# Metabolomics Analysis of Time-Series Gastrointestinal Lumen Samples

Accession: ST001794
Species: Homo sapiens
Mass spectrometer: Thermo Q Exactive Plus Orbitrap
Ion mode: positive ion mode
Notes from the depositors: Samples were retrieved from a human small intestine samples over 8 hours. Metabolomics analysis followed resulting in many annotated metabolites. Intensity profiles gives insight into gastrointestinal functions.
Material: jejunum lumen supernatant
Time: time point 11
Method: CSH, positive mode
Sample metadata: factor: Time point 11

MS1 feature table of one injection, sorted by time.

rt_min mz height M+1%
11.34 701.6234 2.4e5 51
11.34 1355.2427 2.1e5 -
11.34 1025.8333 1.9e5 -
11.34 1354.2402 1.5e5 -
11.34 696.6675 1.3e5 -
11.34 670.6519 1.3e5 -
11.34 214.1165 1.3e5 -
11.34 698.6828 1.3e5 -
11.34 1046.8937 1.2e5 -
11.34 220.1683 1.2e5 -
11.35 214.0340 8.0e5 -
11.35 1051.8490 1.6e5 -
11.35 196.1213 1.3e5 -
11.37 195.1865 2.2e5 -
11.38 142.0043 4.8e5 -
11.38 258.1507 2.2e5 -
11.38 237.0768 1.8e5 -
11.39 435.3234 8.2e5 -
11.39 608.8793 5.3e5 -
11.39 215.1058 1.4e5 -
11.39 218.1524 1.2e5 -
11.40 214.0312 7.4e5 -
11.40 854.8311 1.5e5 -
11.40 366.3745 1.4e5 -
11.41 1026.8394 1.9e5 -
11.41 1020.8786 1.6e5 74
11.41 302.1417 1.2e5 -
11.42 252.0467 1.7e5 -
11.42 172.1340 1.2e5 -
11.45 214.0647 1.8e5 -
11.45 213.2329 1.6e5 -
11.45 214.9533 1.4e5 -
11.46 214.1497 7.4e5 -
11.46 301.1956 3.8e5 -
11.46 1432.2884 7.3e5 96
11.46 743.6136 4.3e5 66
11.46 186.2224 2.0e5 -
11.46 534.4538 2.0e5 -
11.46 369.3528 1.9e5 -
11.46 1117.9182 1.6e5 87
11.47 214.1449 6.5e5 -
11.47 750.7164 4.9e5 46
11.47 478.8456 1.7e5 -
11.47 178.1345 1.7e5 -
11.47 1427.3305 1.7e5 81
11.50 214.0345 8.3e5 14
11.50 448.3519 1.3e5 -
11.50 180.1602 1.3e5 -
11.52 158.9647 5.0e5 -
11.52 196.1809 1.8e5 -
11.52 458.4222 1.4e5 -
11.52 350.2556 1.4e5 -
11.52 339.3464 1.3e5 -
11.52 1382.2693 1.2e5 129
11.53 214.0646 2.1e5 -
11.53 341.3178 1.6e5 -
11.53 786.8423 1.5e5 -
11.53 158.0199 1.3e5 -
11.54 598.8504 3.4e5 -
11.55 214.9572 2.0e5 -
11.55 213.2288 2.0e5 -
11.55 412.8548 1.3e5 -
11.56 466.8868 1.3e5 -
11.56 256.0474 1.2e5 -
11.56 447.9053 1.2e5 -
11.57 214.0680 2.2e5 -
11.57 214.1162 2.0e5 -
11.57 159.0272 1.8e5 -
11.58 490.8716 1.7e5 -
11.58 734.8258 1.3e5 -
11.58 214.1095 3.7e5 -
11.60 125.1078 7.0e5 -
11.60 702.8658 1.7e5 -
11.60 198.1967 1.3e5 -
11.61 469.3306 1.3e5 -
11.61 151.0971 2.2e5 -
11.61 880.8339 2.1e5 -
11.61 321.2608 1.4e5 -
11.61 682.8091 1.3e5 -
11.62 214.1163 1.6e5 -
11.62 378.2995 1.3e5 -
11.62 138.1282 1.2e5 -
11.62 588.8215 1.2e5 -
11.63 225.2101 4.7e5 -
11.63 336.2521 3.8e5 -
11.63 803.5464 2.6e5 -
11.63 352.2474 1.3e5 -
11.63 886.7915 1.2e5 -
11.64 304.2623 1.5e5 -
11.64 312.2548 1.2e5 -
11.64 239.2255 3.3e5 -
11.64 556.8624 2.9e5 -
11.64 227.2074 1.8e5 -
11.64 140.9979 1.5e5 -
11.65 676.8668 2.7e5 -
11.65 173.0792 1.9e5 -
11.66 217.1056 2.3e5 -
11.66 252.0467 2.1e5 -
11.66 160.0317 1.3e5 -
11.66 159.0272 1.3e5 -
